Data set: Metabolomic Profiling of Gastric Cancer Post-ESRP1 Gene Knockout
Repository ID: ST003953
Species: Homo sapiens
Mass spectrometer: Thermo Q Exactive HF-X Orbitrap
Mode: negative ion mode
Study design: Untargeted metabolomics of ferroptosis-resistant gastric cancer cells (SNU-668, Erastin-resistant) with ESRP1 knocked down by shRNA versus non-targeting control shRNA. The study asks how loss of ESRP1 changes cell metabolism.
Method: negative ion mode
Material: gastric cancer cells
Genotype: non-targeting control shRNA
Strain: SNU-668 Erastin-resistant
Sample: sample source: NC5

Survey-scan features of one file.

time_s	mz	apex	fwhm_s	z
369	233.154	5.6e5	5	-
369	847.580	5.3e5	14	-
369	788.499	4.9e5	13	-
369	386.164	4.1e5	3	-
369	178.833	3.2e5	14	-
369	170.847	2.9e5	16	-
370	498.262	1.4e6	3	1
370	203.799	1.3e6	21	-
370	344.730	4.0e5	21	-
370	342.733	5.9e5	14	-
370	126.921	3.2e5	5	-
370	562.314	3.2e5	3	-
370	295.227	1.4e6	3	-
370	742.538	7.0e5	16	-
370	215.165	6.7e5	5	-
370	552.285	5.3e5	3	-
370	474.261	3.9e5	4	-
370	384.718	3.5e5	16	-
371	116.920	1.7e6	4	-
371	830.591	1.6e6	14	1
371	129.975	1.1e6	15	-
371	616.980	4.9e5	3	-
371	770.570	4.8e5	15	-
371	302.746	3.7e5	22	-
371	400.691	3.7e5	22	-
371	355.111	3.2e5	2	-
371	94.907	3.1e5	25	-
371	268.801	2.0e6	21	-
371	398.265	1.8e6	2	1
371	796.545	1.2e6	13	1
371	221.154	7.6e5	3	-
371	199.753	7.4e5	16	-
371	400.179	6.8e5	5	-
371	199.859	6.2e5	8	-
371	461.278	5.8e5	3	-
371	582.236	4.5e5	2	-
371	92.911	3.8e5	12	-
371	241.181	3.7e5	3	-
371	228.813	3.7e5	20	-
371	568.267	2.9e5	2	-
372	524.277	3.6e6	3	1
372	424.246	5.2e5	2	-
372	319.227	4.9e5	6	-
372	815.518	4.8e5	12	1
372	884.537	4.3e5	21	-
372	762.484	3.7e5	9	-
372	852.504	3.6e5	10	-
372	402.689	3.0e5	12	-
372	309.174	1.1e6	3	-
372	569.272	1.1e6	4	1
372	452.278	9.2e5	3	-
372	195.800	7.0e5	13	-
372	494.251	5.9e5	3	-
372	512.298	5.2e5	3	-
372	174.886	4.0e5	11	-
372	743.541	3.9e5	14	-
372	103.039	2.9e5	17	-
373	116.920	2.6e6	2	-
373	558.236	9.9e5	3	-
373	253.217	8.4e5	3	-
373	303.233	7.8e5	3	-
373	286.184	6.3e5	4	-
373	217.865	5.8e5	6	-
373	824.543	5.0e5	9	-
373	250.145	4.5e5	6	-
373	585.255	3.8e5	3	-
373	229.920	3.7e5	6	-
373	224.826	3.5e5	17	-
373	535.239	3.2e5	4	-
373	381.923	3.0e5	6	-
373	538.314	2.9e6	4	1
373	196.811	2.7e6	38	-
373	197.757	1.5e6	16	-
373	195.761	1.2e6	20	-
373	578.301	1.0e6	3	1
373	528.308	8.0e5	3	1
373	814.515	7.0e5	8	-
373	588.330	6.2e5	3	-
373	555.272	5.8e5	3	-
373	586.244	4.5e5	2	-
373	508.220	3.6e5	4	-
373	321.243	3.4e5	3	-
374	526.293	2.6e6	3	1
374	104.953	2.5e6	28	-
374	795.550	1.5e6	14	-
374	279.233	9.8e5	3	-
374	182.988	6.3e5	15	-
374	353.200	4.7e5	4	-
374	323.168	4.6e5	5	-
374	806.582	3.4e5	14	-
374	582.323	3.3e5	3	-
374	327.163	2.1e6	5	1
374	595.288	1.4e6	5	1
374	360.221	1.1e6	4	-
374	481.257	9.2e5	4	1
374	408.251	8.6e5	2	-
374	520.267	7.7e5	3	-
374	534.236	6.5e5	3	-
374	883.533	5.9e5	24	-
374	163.846	5.5e5	9	-
374	321.814	4.0e5	11	-
374	825.547	3.0e5	7	-
375	221.888	1.7e6	16	-
375	369.127	1.4e6	4	1
375	159.859	1.1e6	11	-
375	203.844	8.0e5	11	-
375	396.146	6.7e5	4	-
375	125.872	5.7e5	10	-
375	211.830	5.6e5	7	-
375	612.259	5.0e5	3	-
375	222.829	4.3e5	15	-
375	127.869	4.1e5	6	-
375	134.046	3.4e5	6	-
375	124.983	3.4e5	5	-
375	859.533	3.1e5	8	-
375	564.330	3.3e6	4	1
375	804.575	2.6e6	11	1
375	502.293	2.5e6	3	1
375	581.320	1.0e6	5	-
375	122.893	9.2e5	13	-
375	744.554	9.2e5	14	-
375	215.868	7.9e5	7	-
375	410.237	6.5e5	3	-
375	313.238	6.4e5	20	-
375	284.223	6.0e5	2	-
375	161.849	5.4e5	11	-
375	173.925	4.8e5	7	-
375	260.767	4.2e5	10	-
375	124.890	4.1e5	14	-
375	283.191	3.0e5	2	-
375	197.823	3.0e5	9	-
376	507.272	1.5e6	4	1
376	386.237	1.5e6	5	1
376	546.282	8.1e5	4	-
376	337.184	6.9e5	7	-
376	443.301	3.8e5	3	-
376	841.534	3.6e5	10	-
376	750.543	3.5e5	7	-
376	314.167	3.1e5	3	-
376	794.546	2.9e6	14	-
376	621.304	1.6e6	5	1
376	243.196	1.2e6	4	-
376	434.267	9.5e5	3	-
376	374.246	8.0e5	2	-
376	464.277	5.7e5	4	-
376	216.934	5.3e5	14	-
376	119.907	4.7e5	7	-
377	299.259	1.6e6	3	1
377	463.293	1.5e6	2	1
377	270.798	1.3e6	23	-
377	177.844	9.4e5	16	-
377	199.815	4.3e5	8	-
377	319.817	4.0e5	10	-
377	850.559	3.7e5	4	-
377	410.161	8.4e5	5	1
377	590.345	5.8e5	3	-
377	542.301	5.0e5	4	-
377	580.317	5.0e5	3	-
377	353.778	3.8e5	18	-
378	383.142	2.1e6	4	1
378	293.179	1.8e6	5	1
378	422.267	1.2e6	3	-
378	197.799	7.8e5	4	-
378	460.283	7.3e5	3	-
378	840.531	5.8e5	6	-
378	399.116	4.4e5	2	-
378	393.171	4.3e5	4	-
378	492.309	4.1e5	3	-
378	842.532	3.4e5	8	-
378	533.287	3.4e5	5	-
378	552.330	3.0e5	4	-
378	709.505	2.1e6	5	1
378	719.534	1.2e6	5	1
378	659.512	1.0e6	5	1
378	269.212	9.9e5	6	1
378	736.524	8.5e5	5	1
378	183.012	5.0e5	11	-
378	118.926	4.5e5	11	-
379	536.251	1.7e6	3	1
379	197.797	9.0e5	9	-
379	563.270	8.5e5	2	-
379	223.885	7.8e5	11	-
379	195.800	6.6e5	9	-
379	195.802	5.8e5	4	-
379	745.554	5.2e5	14	-
379	510.236	4.6e5	2	-
379	356.226	3.9e5	4	-
379	202.802	3.9e5	34	-
379	397.307	3.8e5	2	-
379	218.965	3.5e5	12	-
379	145.050	3.2e5	6	-
379	522.283	3.5e6	4	1
379	156.865	3.0e6	9	-
379	151.873	2.1e6	8	-
379	319.228	7.7e5	3	-
379	297.207	4.3e5	4	-
379	164.897	4.3e5	12	-
379	685.528	3.2e5	7	-
379	253.835	2.9e5	24	-
380	257.212	2.8e6	3	1
380	281.248	2.2e6	5	-
380	295.228	1.0e6	4	-
380	301.217	5.5e5	2	-
380	371.189	3.5e5	5	-
380	714.506	1.1e6	9	-
380	735.520	6.7e5	10	-
380	342.265	6.5e5	2	-
380	134.888	6.3e5	2	-
380	158.967	5.5e5	2	-
380	337.205	5.2e5	4	-
380	822.458	4.0e5	2	-
380	81.977	3.5e5	18	-
380	257.819	3.5e5	6	-
380	142.050	3.1e5	9	-
381	774.529	2.6e6	8	1
381	738.484	1.9e6	7	1
381	571.288	1.3e6	5	1
381	399.155	6.3e5	6	-
381	283.228	4.7e5	7	-
381	363.209	1.6e6	2	1
381	362.237	1.3e6	3	-
381	748.513	1.2e6	7	1
381	488.074	4.8e5	2	-
381	398.161	4.5e5	6	-
381	207.050	4.1e5	58	-
381	311.974	4.0e5	8	-
381	588.259	3.5e5	2	-
381	167.836	3.5e5	7	-
381	514.385	3.1e5	2	-
381	494.241	2.6e6	3	1
381	376.262	2.5e6	3	1
381	521.260	1.2e6	3	-
381	403.281	9.3e5	1	-
381	483.272	7.5e5	5	-
381	255.233	6.4e5	6	-
381	466.293	6.2e5	2	-
381	688.491	5.4e5	7	-
381	282.252	4.6e5	6	-
381	715.510	4.4e5	10	-
381	778.558	4.2e5	13	-
381	374.246	2.9e5	3	-
382	583.335	2.0e6	4	1
382	340.285	7.2e5	2	-
382	342.199	6.7e5	6	-
382	767.501	5.9e5	8	-
382	614.275	5.3e5	4	-
382	407.187	5.2e5	4	-
382	435.251	3.8e5	8	-
382	181.837	3.8e6	6	-
382	397.158	2.0e6	5	-
382	169.863	2.0e6	5	-
382	356.280	1.2e6	3	1
382	171.860	1.2e6	5	-
382	424.177	9.2e5	6	-
382	329.186	7.5e5	2	-
382	520.257	6.9e5	3	-
382	179.891	5.2e5	10	-
382	567.246	3.2e5	3	-
383	406.263	2.2e6	4	1
383	225.222	1.9e6	3	1
383	466.071	8.6e5	2	-
383	394.218	4.5e5	3	-
383	173.081	3.4e5	6	-
383	117.018	3.2e5	24	-
383	358.242	2.8e6	3	-
383	334.223	1.8e6	3	-
383	341.206	1.7e6	6	-
383	367.264	1.3e6	3	-
383	360.239	1.1e6	2	-
383	335.217	9.2e5	2	-
383	360.267	7.6e5	2	-
383	416.055	4.2e5	6	-
383	118.935	2.9e5	2	-
384	333.220	2.7e6	3	-
384	132.867	2.6e6	7	-
384	391.262	1.3e6	2	-
384	384.257	9.3e5	2	-
384	365.246	9.2e5	3	-
384	253.217	6.4e5	4	-
384	339.080	5.0e5	6	-
384	367.243	4.1e5	6	-
384	848.472	3.7e5	6	-
384	180.972	3.4e5	4	-
384	144.066	3.4e5	12	-
384	129.055	3.2e5	2	-
384	150.889	3.0e5	7	-
384	450.298	3.1e6	3	1
384	790.515	2.6e6	7	1
384	800.544	2.2e6	6	1
384	98.938	1.1e6	13	-
384	773.533	9.0e5	16	-
384	329.248	7.2e5	3	-
384	160.935	4.9e5	9	-
384	768.532	4.3e5	12	-
384	776.537	4.2e5	6	-
384	100.951	3.7e5	15	-
385	159.011	1.4e6	19	-
385	740.523	9.5e5	7	1
385	118.926	8.7e5	10	-
385	833.518	6.5e5	18	1
385	180.899	3.8e5	2	-
385	316.241	3.5e5	2	-
385	201.925	3.1e5	12	-
385	840.531	2.9e5	2	-
385	117.928	3.5e6	15	1
385	114.933	1.5e6	19	-
385	115.942	1.2e6	14	-
385	538.268	9.5e5	2	-
385	279.233	7.7e5	4	-
385	136.898	7.0e5	16	-
385	365.225	5.4e5	3	-
385	353.215	4.6e5	9	-
385	160.879	4.5e5	17	-
385	136.920	4.5e5	16	-
385	819.534	3.6e5	6	-
386	136.862	1.2e6	12	-
386	321.220	7.7e5	4	-
386	514.305	4.6e5	3	-
386	195.799	3.3e5	3	-
386	442.071	3.3e5	3	-
386	524.334	3.2e5	4	-
386	134.046	3.1e5	9	-
386	239.238	2.8e5	2	-
386	159.978	3.5e6	55	-
386	130.928	1.1e6	13	-
386	158.982	7.0e5	10	-
386	243.123	3.3e5	7	-
387	325.274	2.2e6	2	-
387	577.344	9.2e5	2	-
387	361.251	6.6e5	2	-
387	700.528	6.2e5	5	1
387	305.248	5.1e5	4	-
387	859.533	4.3e5	15	-
387	101.923	3.9e5	14	-
387	604.363	3.4e5	2	-
387	88.039	2.9e5	10	-
387	153.903	4.5e5	12	-
387	158.964	2.8e5	4	-
388	393.241	4.0e5	3	-
388	179.946	3.1e5	7	-
388	816.531	1.3e6	7	1
388	524.298	1.2e6	4	1
388	283.110	9.7e5	6	-
388	136.921	4.4e5	10	-
388	277.123	3.6e5	2	-
389	423.326	7.1e5	2	-
389	152.871	3.5e5	12	-
389	222.829	3.3e5	3	-
389	826.559	9.2e5	8	1
389	549.291	4.2e5	2	-
389	161.849	4.1e5	11	-
389	162.801	3.3e5	15	-
390	182.929	1.9e6	12	1
390	337.233	8.6e5	2	-
390	362.255	8.5e5	3	-
390	253.253	6.2e5	5	-
390	197.816	5.7e5	11	-
390	199.855	5.7e5	10	-
390	386.273	4.3e5	3	-
390	217.896	3.5e5	4	-
390	211.830	3.1e5	2	-
390	335.236	2.1e6	3	-
390	489.277	2.1e6	7	1
390	418.071	1.2e6	2	-
390	416.074	1.1e6	3	-
390	374.132	1.1e6	2	-
390	355.158	8.8e5	2	-
390	390.268	7.0e5	4	-
390	131.915	6.4e5	19	-
390	402.688	4.6e5	13	-
390	146.971	4.4e5	2	-
390	163.846	3.2e5	3	-
390	404.686	3.1e5	5	-
390	155.829	3.0e5	15	-
390	178.843	3.0e5	10	-
391	444.086	3.7e6	4	1
391	219.891	3.5e6	8	-
391	221.888	3.4e6	8	-
391	442.089	3.3e6	4	1
391	268.801	2.5e6	13	-
391	101.933	2.5e6	21	-
391	381.173	2.3e6	3	1
391	134.865	2.2e6	5	-
391	177.844	1.7e6	7	-
391	134.921	1.2e6	6	-
391	197.818	8.1e5	20	-
391	419.121	6.5e5	2	-
391	328.756	6.2e5	13	-
391	134.900	6.0e5	7	-
391	255.233	6.0e5	3	-
391	416.142	5.2e5	3	-
391	421.118	4.9e5	2	-
391	228.902	4.2e5	2	-
391	462.644	3.5e5	10	-
391	180.841	3.3e5	11	-
391	160.973	3.7e6	17	-
391	281.248	3.1e6	3	1
391	400.147	2.3e6	4	1
391	284.775	1.9e6	14	-
391	87.002	1.9e6	52	-
